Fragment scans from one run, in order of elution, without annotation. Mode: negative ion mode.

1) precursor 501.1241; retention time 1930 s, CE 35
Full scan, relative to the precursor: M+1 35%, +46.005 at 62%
163.0371	100
175.0449	3
272.2109	2
288.2201	2
306.0939	34
307.2490	6
325.1804	9
337.1441	16
341.4143	3
385.1562	6
415.0940	2
421.4870	3
439.1027	3
455.4479	5
457.3107	6
465.1767	2
482.3208	5
483.2169	20

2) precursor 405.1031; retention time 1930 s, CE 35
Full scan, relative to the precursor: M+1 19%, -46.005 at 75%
163.0781	2
167.1044	2
179.0063	1
240.9710	100
259.1965	1
299.1873	1
317.3341	1
318.9974	1
325.0663	2
345.1356	4
359.2268	7
361.2541	3
381.1277	2
387.1669	2

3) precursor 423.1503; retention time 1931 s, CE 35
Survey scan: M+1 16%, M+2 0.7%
130.9275	7
157.1310	9
173.0243	16
174.9957	37
191.2330	5
193.0941	4
214.9362	7
241.1504	23
305.2511	16
335.2526	4
337.1561	7
361.3673	10
363.2332	57
376.8775	4
379.2621	4
387.2626	6
404.1602	4
405.3199	100

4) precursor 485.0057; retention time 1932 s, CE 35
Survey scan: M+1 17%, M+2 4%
241.0176	1
321.0226	4
405.1702	100
440.2205	3
441.0760	1

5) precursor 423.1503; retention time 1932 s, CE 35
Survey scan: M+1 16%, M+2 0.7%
143.0623	9
157.0480	18
172.8754	27
174.9773	57
175.9493	17
178.9392	9
190.9725	22
215.0263	10
241.2331	10
242.1036	11
305.1710	12
361.2222	26
363.2355	64
364.2437	54
380.1129	14
388.1552	11
405.2116	100
406.2464	92

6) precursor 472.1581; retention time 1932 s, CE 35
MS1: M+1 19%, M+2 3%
265.1265	3
300.1728	43
301.2970	8
343.0919	35
344.0479	8
385.2054	7
386.1642	6
404.2306	100
405.2270	24
411.2293	8
412.4273	3
426.3437	3
427.0505	29
429.0947	19
430.3031	5
454.1776	21
455.2124	13

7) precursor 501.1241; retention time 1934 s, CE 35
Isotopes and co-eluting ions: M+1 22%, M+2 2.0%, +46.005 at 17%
163.0309	100
174.8792	1
306.1272	8
306.9509	1
325.0803	7
337.2310	19
403.6845	1
421.1537	1
439.1104	5
441.1785	1
455.4507	3
457.0895	6
483.1386	15
491.8530	1

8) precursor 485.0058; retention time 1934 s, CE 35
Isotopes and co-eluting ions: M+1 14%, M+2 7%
241.1020	2
321.0516	3
405.0907	100
440.3244	4
441.3292	1

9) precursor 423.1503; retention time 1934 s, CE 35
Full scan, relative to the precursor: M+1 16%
129.0422	5
130.8581	4
156.9797	11
173.0887	30
175.0573	41
176.1015	7
191.1113	7
241.0038	7
348.0546	5
361.3188	14
362.0813	7
363.3130	43
364.2885	28
378.1688	5
380.3425	13
387.1873	11
405.2598	100
406.2770	54

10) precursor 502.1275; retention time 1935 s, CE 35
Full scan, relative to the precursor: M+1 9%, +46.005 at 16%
163.0413	100
164.0222	10
174.8929	6
307.1955	1
325.1182	10
326.1779	2
337.1638	13
338.0780	3
355.1557	2
439.2773	5
440.2248	2
455.2467	2
457.1933	4
483.2071	12
484.2750	11

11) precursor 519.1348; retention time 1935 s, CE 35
193.0840	5
288.2249	3
328.9558	4
337.1160	7
355.1265	6
357.2390	3
371.0299	3
423.4629	3
433.2487	6
447.4059	100
448.2180	3
457.3610	26
459.3950	5
474.5250	5
475.4417	17
483.1334	4
487.7174	4
501.3160	11

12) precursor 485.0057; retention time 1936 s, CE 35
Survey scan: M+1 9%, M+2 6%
241.0091	1
321.0956	3
405.1446	100
440.1913	3

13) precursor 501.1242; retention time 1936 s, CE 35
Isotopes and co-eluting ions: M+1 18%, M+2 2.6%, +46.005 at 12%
162.9931	100
163.9728	10
174.8824	5
325.1068	11
326.2234	2
337.1754	17
338.1840	4
439.3099	4
456.0587	1
457.2342	3
458.2914	1
483.2028	13
484.2727	8

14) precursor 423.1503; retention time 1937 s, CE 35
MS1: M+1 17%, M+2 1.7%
143.0337	5
157.0230	20
173.0907	36
173.8945	6
175.0285	50
179.1080	10
190.9919	9
193.1214	6
214.9793	17
241.0424	12
305.2409	12
337.1307	4
361.2047	15
363.2833	63
364.2264	20
387.2928	5
405.2200	100
406.2384	13

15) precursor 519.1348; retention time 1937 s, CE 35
193.0385	7
232.2467	2
264.9011	3
276.8315	2
372.1619	4
381.1209	6
400.4399	2
413.3348	3
431.2849	2
435.1009	2
439.2473	4
447.3275	100
459.3260	2
473.4297	3
475.4481	12
485.3231	2
489.3987	5
501.1683	17

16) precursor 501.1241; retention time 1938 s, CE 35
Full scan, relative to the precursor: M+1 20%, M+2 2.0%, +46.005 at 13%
162.9733	100
164.0716	24
175.0126	4
318.9459	1
325.1320	10
326.1346	3
337.1255	15
338.0631	2
439.2764	3
440.2978	4
457.0886	2
458.2251	3
483.2095	9
484.3150	14

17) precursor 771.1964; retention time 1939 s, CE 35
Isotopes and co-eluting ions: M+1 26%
271.1385	4
433.2072	8
591.3459	42
595.2934	2
609.2357	100
633.1177	2
651.2227	6
681.3331	1
753.2239	2

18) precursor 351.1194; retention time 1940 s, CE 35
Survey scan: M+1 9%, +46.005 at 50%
150.1028	3
153.9898	2
184.2078	4
189.1940	5
247.2793	4
259.0824	9
271.0128	1
273.1253	3
277.1614	2
279.0863	3
289.1892	100
291.1827	20
303.1893	12
305.1371	3
307.1879	62
315.1483	3
321.2171	9
333.0812	87

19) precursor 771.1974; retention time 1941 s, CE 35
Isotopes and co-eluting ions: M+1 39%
271.1151	6
433.2675	6
591.2739	34
595.2552	1
609.2192	100
633.1752	1
651.2331	8
753.1439	1

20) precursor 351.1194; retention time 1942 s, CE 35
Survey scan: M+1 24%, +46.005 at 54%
170.0049	1
183.0810	4
184.0226	3
189.0901	3
195.0943	2
247.1208	2
259.1537	8
271.0683	5
273.1551	2
277.1431	2
289.1273	100
291.1210	19
303.1997	7
305.1690	4
307.1781	53
315.2998	1
321.2591	9
333.1195	54

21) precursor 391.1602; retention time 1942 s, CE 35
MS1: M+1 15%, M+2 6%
157.9110	1
161.0545	1
179.1037	6
254.9643	1
259.2709	3
299.1566	1
317.2068	1
323.1774	2
343.2813	2
345.1314	100
346.7791	2
373.1340	3

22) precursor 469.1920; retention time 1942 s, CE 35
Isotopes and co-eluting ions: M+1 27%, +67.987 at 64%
161.0772	4
174.9419	8
293.2849	22
337.2015	21
349.1343	6
369.1962	5
381.9507	8
385.3030	5
389.1346	6
407.3108	7
409.0685	24
421.3393	6
423.2423	100
425.1010	9
431.2697	16
433.2199	26
450.4538	10
451.3700	47

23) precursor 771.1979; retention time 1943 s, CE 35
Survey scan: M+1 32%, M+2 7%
271.0994	4
433.1488	6
591.2187	33
595.2836	1
609.2045	100
633.1430	2
651.2846	7
711.2720	1
727.2043	1
753.2387	1

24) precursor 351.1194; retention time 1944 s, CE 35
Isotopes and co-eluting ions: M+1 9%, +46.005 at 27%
136.0201	2
150.1751	2
153.9071	2
170.0568	2
183.0101	4
184.1335	5
189.1175	2
229.2271	2
247.2426	3
259.1852	12
271.0980	1
289.1819	100
291.1617	16
303.1923	8
307.1343	48
315.1697	2
321.2955	8
333.0989	59

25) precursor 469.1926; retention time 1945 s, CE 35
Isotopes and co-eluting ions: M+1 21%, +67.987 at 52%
156.9679	7
160.9286	5
174.9440	5
184.9074	7
293.3274	30
307.1111	4
337.3539	7
351.3467	3
389.4231	6
395.2286	3
409.2983	18
423.3085	100
425.1423	8
431.1746	8
433.3143	7
450.5504	7
451.3104	35
452.4072	6

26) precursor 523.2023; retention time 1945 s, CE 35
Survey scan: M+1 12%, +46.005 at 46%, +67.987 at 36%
221.1264	2
285.2090	3
293.0820	3
321.0471	3
324.9994	3
329.2056	3
347.1263	5
358.9906	43
361.3610	2
437.1289	3
443.1277	24
443.8885	3
463.2919	3
477.1720	100
479.1697	14
485.3394	3
495.3728	2
505.3315	18

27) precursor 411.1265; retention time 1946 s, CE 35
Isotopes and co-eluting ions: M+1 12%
117.9280	57
144.0213	100
148.8361	4
159.9896	12
161.0656	6
165.0581	8
203.2222	7
247.0932	12
279.1835	56
291.1852	4
293.1797	5
323.1407	4
351.0630	9
362.1883	27
365.0800	14
369.4265	6
375.1508	11
393.1963	7

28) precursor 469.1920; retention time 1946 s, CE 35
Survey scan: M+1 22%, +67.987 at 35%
158.9785	4
161.0025	10
175.0284	6
185.0641	8
271.2539	4
283.1643	4
293.2908	24
337.2177	6
349.3225	7
351.3677	4
363.1716	4
409.2165	10
423.2241	100
425.1347	7
431.3805	5
433.3137	6
450.1656	4
451.2995	29

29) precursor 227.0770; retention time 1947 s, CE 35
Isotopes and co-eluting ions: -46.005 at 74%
180.9909	100
183.1254	2
208.9596	2

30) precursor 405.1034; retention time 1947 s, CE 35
162.9871	2
240.9962	100
325.2026	1
359.2101	5
387.1737	1

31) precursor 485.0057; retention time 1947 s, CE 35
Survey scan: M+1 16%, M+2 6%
241.1132	1
277.1938	3
321.0369	4
322.0952	2
399.2219	1
405.1375	96
406.1414	100
423.1214	5
467.3606	1
468.3970	2

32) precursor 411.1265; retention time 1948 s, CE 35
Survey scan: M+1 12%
118.0272	45
143.9405	100
159.9770	11
160.9677	2
166.1008	3
194.9524	3
233.2120	2
243.1334	2
247.1504	8
279.1219	53
323.2002	3
349.1760	2
351.1943	5
362.1557	3
365.2343	8
367.2976	3
369.1914	4
375.3045	10

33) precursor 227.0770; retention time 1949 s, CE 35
181.0786	100
183.0587	2
208.8762	2

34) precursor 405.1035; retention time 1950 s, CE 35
163.0225	1
240.9874	100
276.1280	2
325.2828	2
359.2726	4
387.2209	1

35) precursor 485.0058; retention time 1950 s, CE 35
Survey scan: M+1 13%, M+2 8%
241.0915	1
277.2106	1
321.0052	4
405.1294	100
406.1396	43

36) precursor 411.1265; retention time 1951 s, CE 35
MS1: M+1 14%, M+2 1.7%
118.0306	52
143.9914	100
153.1006	2
159.9754	9
160.9092	2
247.1068	3
279.2110	24
293.3199	1
339.1059	1
347.2922	1
348.9736	1
362.3016	13
363.2373	7
365.1767	2
366.2045	1
375.3254	4
388.7292	2
393.3825	2

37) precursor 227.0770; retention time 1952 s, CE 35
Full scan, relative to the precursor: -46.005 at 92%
181.0702	100
182.9861	2
209.1080	1
210.9735	1

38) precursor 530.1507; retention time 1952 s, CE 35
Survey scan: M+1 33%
192.0124	4
193.8505	3
289.1342	3
301.3171	7
311.2175	8
364.0036	5
397.4797	6
410.1285	3
414.0379	4
446.1165	3
448.1461	10
453.2225	5
455.3440	4
460.4415	3
484.1629	100
486.2583	9
494.4788	18
512.1697	57

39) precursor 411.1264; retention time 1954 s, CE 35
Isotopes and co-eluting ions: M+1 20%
117.9208	39
118.9343	17
143.9441	100
145.0237	33
148.8978	11
160.1164	8
184.1907	9
279.0655	23
280.3198	19
306.0637	6
332.2341	6
349.3096	7
349.9901	13
366.1371	6
367.1393	8
368.0360	11
375.4086	8
394.2001	22

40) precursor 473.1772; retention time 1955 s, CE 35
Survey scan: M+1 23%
249.1863	2
265.1374	6
300.2371	3
305.3715	2
343.3483	2
353.3052	3
385.2790	3
386.2452	4
401.2452	2
405.2291	3
413.3462	5
427.1977	100
429.2741	6
430.9936	7
434.8512	4
454.3141	6
455.1493	7
456.3661	4

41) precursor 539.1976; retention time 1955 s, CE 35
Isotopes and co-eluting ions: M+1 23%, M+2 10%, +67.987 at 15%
200.9430	6
215.0811	6
337.2830	1
341.2004	6
358.9856	6
363.2058	5
377.2645	11
447.0894	4
449.1368	1
459.0818	20
465.3382	2
465.9691	3
477.0238	3
493.2429	100
494.0589	3
495.4710	7
508.0882	2
521.2726	11

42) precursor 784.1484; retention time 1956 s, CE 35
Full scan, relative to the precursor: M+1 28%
241.1982	1
255.1266	1
346.1434	40
408.4386	2
436.6675	5
437.2776	100
517.2132	3
605.1891	1
652.2772	1
724.1879	1
766.1091	2

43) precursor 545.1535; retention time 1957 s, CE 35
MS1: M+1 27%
187.0214	2
207.2001	2
293.2413	2
323.2742	11
336.9508	2
341.2531	2
358.8204	3
365.2281	5
369.0928	2
381.3183	8
383.1445	100
399.1476	11
455.2186	2
465.3344	3
499.0400	3
501.3130	18
526.2930	4
527.2484	6

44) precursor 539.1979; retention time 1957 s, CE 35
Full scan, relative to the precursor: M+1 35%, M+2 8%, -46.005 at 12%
201.1183	7
273.0684	4
275.2329	5
345.2567	4
349.2461	4
359.1125	3
363.2595	4
377.2104	9
423.2927	3
441.1210	8
459.0389	17
465.1393	3
476.0148	4
493.3408	100
494.2976	5
495.2388	6
519.3481	3
521.5150	13

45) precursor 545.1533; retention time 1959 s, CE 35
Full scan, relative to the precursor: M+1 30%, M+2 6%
203.0684	1
323.1312	5
336.7455	3
341.1064	1
365.1685	1
373.3756	1
381.1454	3
383.1891	100
395.0392	1
398.9913	3
423.0936	2
473.2832	2
484.1946	1
499.2862	1
501.3352	5
509.2342	2
513.1507	1
527.3122	5

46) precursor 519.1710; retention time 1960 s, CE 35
162.9038	4
177.1261	7
178.9859	24
193.2094	15
194.9816	12
219.0986	4
221.1022	31
262.8376	40
336.9512	8
357.3971	7
399.2328	29
433.2806	14
445.4404	6
447.4185	15
457.1938	4
475.3014	8
489.2587	10
501.3035	100

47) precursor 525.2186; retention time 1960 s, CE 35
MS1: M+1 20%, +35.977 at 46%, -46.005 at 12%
333.1411	9
335.0875	8
339.3113	8
345.2943	13
349.1486	9
361.1886	13
363.2222	21
373.1202	47
374.1228	14
435.3217	8
439.2328	8
464.5046	8
479.2858	100
481.1484	25
484.6786	26
485.3189	26
505.0983	8
507.2855	42

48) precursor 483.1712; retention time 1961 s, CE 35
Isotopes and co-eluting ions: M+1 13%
159.0705	45
183.0539	2
230.9551	10
261.0463	26
275.0975	1
283.0538	4
303.1945	1
321.1819	100
339.2636	2
341.1242	2
397.2024	2
439.2516	10
465.2276	1

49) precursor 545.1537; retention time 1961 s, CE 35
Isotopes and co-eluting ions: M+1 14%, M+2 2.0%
206.8913	2
221.1443	2
293.1323	1
323.2021	10
365.0990	2
383.1270	100
399.2759	3
423.0917	3
429.3358	1
457.1360	2
471.4708	1
499.3184	1
501.0903	5
526.3454	1
527.4201	4

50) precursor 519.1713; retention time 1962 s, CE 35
177.1357	28
179.0290	28
193.0261	8
221.1413	23
235.0960	13
262.9948	38
337.2700	15
339.2571	12
354.8582	12
357.1932	8
399.3328	13
423.2634	7
433.1658	13
447.3265	7
473.1902	6
489.2731	25
499.2241	8
501.3033	100

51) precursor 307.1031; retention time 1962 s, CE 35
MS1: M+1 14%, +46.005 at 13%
102.9121	11
129.8576	8
135.9543	9
145.0977	62
150.1581	9
175.1486	11
219.0652	15
234.9797	15
240.9669	11
242.2463	10
251.2437	13
259.2230	7
261.0745	43
263.1987	24
265.2640	20
277.2335	18
287.1137	14
289.0380	100

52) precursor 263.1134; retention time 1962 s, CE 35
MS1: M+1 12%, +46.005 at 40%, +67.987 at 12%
136.9470	40
161.0529	16
163.0830	17
175.0651	7
180.8589	15
204.0598	14
209.0421	12
216.8840	8
219.0169	100
221.2552	5
226.9642	42
234.8582	8
243.0929	41
245.1182	88
248.1244	33

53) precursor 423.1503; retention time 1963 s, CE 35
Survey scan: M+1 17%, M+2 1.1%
128.8339	6
130.8931	9
142.9835	6
157.0290	26
172.9361	35
174.9140	46
191.0567	9
193.0551	12
214.9408	14
235.0934	14
287.3499	6
305.0067	11
335.1040	8
361.4260	6
363.1591	62
377.2155	32
387.3540	12
405.2391	100

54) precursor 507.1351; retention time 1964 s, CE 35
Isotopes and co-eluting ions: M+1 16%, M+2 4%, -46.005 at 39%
269.0891	3
305.1078	3
342.9442	9
345.0714	5
349.7834	3
375.4113	3
401.0876	3
411.2247	8
412.2509	5
423.2955	100
427.1556	7
445.4334	4
461.2342	33
463.2424	10
475.1464	4
477.6964	7
489.3866	10
498.3825	3

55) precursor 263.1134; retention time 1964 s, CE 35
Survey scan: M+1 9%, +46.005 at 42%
114.8685	10
149.0650	4
161.0256	21
164.8348	4
175.0009	5
199.2132	5
203.1357	7
213.8172	19
216.9134	11
219.0775	42
221.1315	9
227.0768	7
228.8754	6
231.1201	9
235.1227	5
243.8524	6
245.1774	100
248.2415	4

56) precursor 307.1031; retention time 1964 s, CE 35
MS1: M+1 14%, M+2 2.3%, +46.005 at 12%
100.9413	8
135.0449	10
144.9768	91
189.1171	22
241.2462	29
242.2640	15
245.1027	7
246.1373	13
247.2545	15
259.0654	9
260.9977	99
263.1478	31
264.0847	17
265.2677	13
271.0868	9
273.2435	20
287.0159	9
289.2028	100

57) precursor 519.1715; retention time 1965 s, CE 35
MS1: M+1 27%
177.0647	24
178.9479	45
193.0898	17
195.0573	29
219.1196	14
221.1219	29
263.0598	59
322.8168	9
337.1296	19
341.0890	9
343.0801	10
355.2936	9
357.1698	14
433.1326	15
447.3187	19
475.2145	32
489.1929	19
501.1921	100

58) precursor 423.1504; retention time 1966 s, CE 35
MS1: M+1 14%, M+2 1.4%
156.8587	20
161.0259	5
173.0716	25
174.9928	30
179.1071	5
191.1155	10
192.9354	9
240.9803	13
283.1016	6
305.1845	23
316.8846	10
361.2865	10
363.2553	78
377.1171	67
378.6655	8
381.2816	6
387.3967	7
405.3049	100

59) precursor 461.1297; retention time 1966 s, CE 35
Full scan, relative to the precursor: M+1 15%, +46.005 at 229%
148.9864	9
152.0443	1
166.9632	19
191.0207	5
209.0409	7
221.1117	4
232.9735	9
239.0435	10
275.0919	7
293.0913	100
299.2031	10
341.2377	6
371.1004	39
401.1757	45
417.2448	1
442.4336	1

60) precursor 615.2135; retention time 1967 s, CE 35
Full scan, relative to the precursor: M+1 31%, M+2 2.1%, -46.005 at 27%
331.2536	34
332.3167	47
349.9991	43
365.2191	72
377.1707	38
406.9368	38
494.1494	64
515.3597	29
519.2288	53
527.3788	39
528.2280	81
534.9951	100
553.3332	30
569.0632	78
570.8112	46
582.3911	33
596.2109	32
597.2746	47

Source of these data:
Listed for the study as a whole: Petroselinum crispum, blank sample
Mass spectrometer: LTQ-FT (Thermo Fisher Scientific)
Sample: organism: Petroselinum crispum; cultivar: Paramount; tissue: root; treatment: cultivation shelf grown
Title: LC-MS analysis of parsley
